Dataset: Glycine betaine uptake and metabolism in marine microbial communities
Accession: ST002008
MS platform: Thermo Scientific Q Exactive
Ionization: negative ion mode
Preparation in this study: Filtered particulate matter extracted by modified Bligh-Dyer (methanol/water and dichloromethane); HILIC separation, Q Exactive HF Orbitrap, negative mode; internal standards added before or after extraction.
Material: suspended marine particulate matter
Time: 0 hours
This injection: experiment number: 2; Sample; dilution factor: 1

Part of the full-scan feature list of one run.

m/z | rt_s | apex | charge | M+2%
210.0783 | 1281 | 9.6e4 | - | -
61.0271 | 1282 | 2.7e5 | - | -
298.8961 | 1282 | 1.0e5 | - | -
61.0362 | 1283 | 2.6e5 | - | -
61.0090 | 1283 | 2.3e5 | - | -
228.0044 | 1283 | 2.0e5 | - | -
304.9205 | 1283 | 1.4e5 | - | -
289.8974 | 1283 | 1.1e5 | - | -
107.0240 | 1284 | 6.8e5 | - | -
123.9010 | 1284 | 8.7e4 | - | -
114.9352 | 1286 | 1.1e5 | - | -
61.0167 | 1287 | 7.8e5 | - | -
61.0041 | 1287 | 4.2e5 | - | -
157.0512 | 1288 | 6.1e5 | - | -
189.0776 | 1288 | 4.2e5 | - | -
201.0779 | 1288 | 2.7e5 | - | -
174.0667 | 1288 | 2.2e5 | - | -
191.0934 | 1288 | 1.9e5 | - | -
213.0889 | 1288 | 1.4e5 | - | -
228.9321 | 1288 | 1.3e5 | - | -
60.8697 | 1289 | 5.8e5 | - | -
80.0107 | 1289 | 2.4e5 | - | -
248.9223 | 1289 | 2.3e5 | - | -
60.9792 | 1289 | 2.1e5 | - | -
144.9745 | 1289 | 1.3e5 | - | -
239.9232 | 1289 | 1.2e5 | - | -
159.0669 | 1290 | 5.4e5 | - | -
162.9593 | 1290 | 2.4e5 | - | -
216.0889 | 1290 | 2.4e5 | - | -
312.9023 | 1290 | 1.6e5 | - | -
146.0545 | 1290 | 9.2e4 | - | -
75.0199 | 1294 | 1.9e5 | - | -
